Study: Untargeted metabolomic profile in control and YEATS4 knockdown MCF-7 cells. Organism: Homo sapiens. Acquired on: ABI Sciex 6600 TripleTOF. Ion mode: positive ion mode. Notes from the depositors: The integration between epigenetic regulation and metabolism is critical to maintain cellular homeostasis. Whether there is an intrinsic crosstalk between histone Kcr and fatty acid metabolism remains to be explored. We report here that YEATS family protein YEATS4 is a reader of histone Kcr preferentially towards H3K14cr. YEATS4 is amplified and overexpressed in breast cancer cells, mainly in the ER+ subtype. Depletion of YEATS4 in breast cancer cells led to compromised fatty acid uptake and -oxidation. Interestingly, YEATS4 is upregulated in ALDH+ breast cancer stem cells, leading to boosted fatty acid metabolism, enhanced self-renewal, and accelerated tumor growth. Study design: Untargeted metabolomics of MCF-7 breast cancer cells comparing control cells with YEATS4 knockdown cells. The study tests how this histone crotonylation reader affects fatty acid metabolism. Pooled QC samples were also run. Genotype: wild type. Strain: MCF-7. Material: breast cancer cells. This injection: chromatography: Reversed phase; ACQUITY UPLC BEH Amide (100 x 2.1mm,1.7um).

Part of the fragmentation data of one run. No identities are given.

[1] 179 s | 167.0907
Peak m/z  Rel. Int.
110.069  100
94.070  93
82.069  30
122.062  30
80.051  22
58.073  15
67.058  15
121.086  15
150.062  15
42.025  7

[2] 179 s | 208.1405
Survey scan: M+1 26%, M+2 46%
Peak m/z  Rel. Int.
103.058  100
107.052  50
60.082  34
79.056  21
131.057  21
192.142  21
193.158  21
58.066  14
59.049  14
90.043  14

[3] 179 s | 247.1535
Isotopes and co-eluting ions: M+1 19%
Peak m/z  Rel. Int.
146.064  100
60.082  43
118.068  38
144.085  33
188.080  23
126.039  13
170.060  13
205.988  13
208.176  13
87.006  8

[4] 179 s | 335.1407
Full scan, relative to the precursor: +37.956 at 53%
Peak m/z  Rel. Int.
144.070  100
104.055  73
146.064  73
84.050  58
102.060  58
61.012  29
162.079  29
170.068  29
56.051  15
98.071  15

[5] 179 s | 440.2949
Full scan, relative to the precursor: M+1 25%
Peak m/z  Rel. Int.
184.074  100
299.272  100
44.050  67
120.083  67
94.025  33
96.922  33
102.058  33
104.058  33
144.080  33
147.943  33

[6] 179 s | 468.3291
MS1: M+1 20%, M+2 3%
Peak m/z  Rel. Int.
184.079  100
104.109  70
468.326  25
450.321  9
86.099  5
327.299  4
285.254  3
44.050  3
60.083  2

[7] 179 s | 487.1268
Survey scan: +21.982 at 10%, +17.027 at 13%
Peak m/z  Rel. Int.
184.079  100
468.332  47
104.109  37
450.315  17
151.055  10
339.066  9
311.071  8
99.057  6
185.046  6
285.254  6

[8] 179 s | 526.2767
Peak m/z  Rel. Int.
104.111  100
89.059  33
149.051  33
151.048  33
182.083  33
184.072  33
185.047  33
223.007  33
249.281  33
281.120  33

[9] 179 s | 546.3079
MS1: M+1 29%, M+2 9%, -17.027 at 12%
Peak m/z  Rel. Int.
546.315  100
262.071  55
104.109  14
134.164  14
143.129  14
147.105  14
151.969  14
182.089  14
212.004  14
227.135  14

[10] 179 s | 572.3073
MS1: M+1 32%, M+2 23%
Peak m/z  Rel. Int.
344.084  100
362.103  100
396.992  100
554.995  100
72.014  50
94.044  50
166.059  50
186.958  50
210.857  50
217.092  50

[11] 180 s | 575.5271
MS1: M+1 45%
Peak m/z  Rel. Int.
575.530  100
386.987  11
57.071  7
67.058  7
83.082  7
95.086  7
121.104  7
137.132  7
265.261  7
46.938  4

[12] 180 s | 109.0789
Peak m/z  Rel. Int.
80.051  100
82.069  100
109.082  100
67.031  50
81.045  50
54.953  43
61.954  43
63.052  43
65.950  43
69.981  43

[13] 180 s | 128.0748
Peak m/z  Rel. Int.
70.064  100
55.054  45
43.018  30
44.056  30
69.071  30
84.969  30
86.064  30
95.063  30
96.067  30
100.081  30

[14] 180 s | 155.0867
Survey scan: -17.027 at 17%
Peak m/z  Rel. Int.
82.068  100
109.079  89
100.075  51
70.067  40
67.029  22
40.017  8
128.083  8
69.057  5
95.063  5
54.036  3

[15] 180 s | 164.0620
Peak m/z  Rel. Int.
119.038  100
121.057  29
147.037  23
92.027  16
96.058  16
94.048  10
67.029  6
69.046  6
70.068  6
82.067  6

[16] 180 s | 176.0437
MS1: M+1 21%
Peak m/z  Rel. Int.
84.046  100
58.997  78
86.008  78
112.022  78
74.936  63
86.991  47
43.018  31
70.064  31
76.931  31
113.004  31

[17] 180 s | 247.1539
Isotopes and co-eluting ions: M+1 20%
Peak m/z  Rel. Int.
146.062  100
188.078  44
118.069  22
60.081  22
144.085  14
170.066  10
136.064  7
205.986  6
98.061  5
91.058  3

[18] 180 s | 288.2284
Peak m/z  Rel. Int.
85.032  100
205.986  16
60.079  10
146.067  10
187.974  10
191.970  10
118.068  7
144.107  7
288.229  7
127.115  5

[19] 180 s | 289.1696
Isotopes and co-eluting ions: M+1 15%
Peak m/z  Rel. Int.
168.145  100
226.136  78
85.030  43
107.087  32
58.997  22
79.055  22
83.087  22
86.035  22
97.016  22
105.071  22

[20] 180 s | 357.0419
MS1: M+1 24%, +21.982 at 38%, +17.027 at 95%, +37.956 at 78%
Peak m/z  Rel. Int.
315.027  100
190.013  67
284.126  67
56.050  33
106.050  33
113.027  33
139.109  33
165.067  33
194.851  33
205.986  33

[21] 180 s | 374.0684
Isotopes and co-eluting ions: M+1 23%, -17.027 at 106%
Peak m/z  Rel. Int.
315.034  100
357.040  34
85.029  15
86.098  15
136.064  10
198.993  10
273.017  10
284.128  10
107.978  5
130.036  5

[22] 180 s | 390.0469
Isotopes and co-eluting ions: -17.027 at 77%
Peak m/z  Rel. Int.
331.009  100
136.066  25
85.035  17
205.996  17
354.225  17
373.021  17
102.011  8
170.071  8
188.075  8
209.777  8

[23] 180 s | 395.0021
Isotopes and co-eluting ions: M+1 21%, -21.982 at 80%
Peak m/z  Rel. Int.
316.378  100
376.997  100
48.930  50
55.036  50
136.066  50
140.150  50
148.034  50
156.160  50
166.090  50
170.207  50

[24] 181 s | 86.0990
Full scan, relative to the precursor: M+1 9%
Peak m/z  Rel. Int.
56.035  100
86.096  100
40.048  86
42.037  86
42.910  86
44.040  86
48.910  86
53.970  86
59.985  86
60.091  86

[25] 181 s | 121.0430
Peak m/z  Rel. Int.
41.040  100
81.051  67
93.046  67
43.057  33
65.037  33
66.033  33
77.041  33
79.013  33
103.930  33
42.924  29

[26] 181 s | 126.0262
Peak m/z  Rel. Int.
81.045  100
54.035  19
109.043  19
41.006  9
80.929  9
82.055  9
85.002  9
108.058  9
40.013  8
42.037  8

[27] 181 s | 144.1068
Peak m/z  Rel. Int.
43.954  100
55.054  100
58.981  100
70.071  100
72.080  100
75.946  100
102.971  100
41.041  50
43.020  50
45.036  50

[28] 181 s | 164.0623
Peak m/z  Rel. Int.
119.039  100
92.032  32
96.059  32
94.042  24
121.055  24
147.032  24
164.064  16
41.032  8
44.049  8
56.048  8

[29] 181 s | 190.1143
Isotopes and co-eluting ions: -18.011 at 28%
Peak m/z  Rel. Int.
72.082  100
45.035  9
55.055  7
43.018  3
56.050  3
69.070  3
144.107  3

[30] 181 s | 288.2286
Peak m/z  Rel. Int.
85.029  100
60.085  4
144.102  4
127.116  3
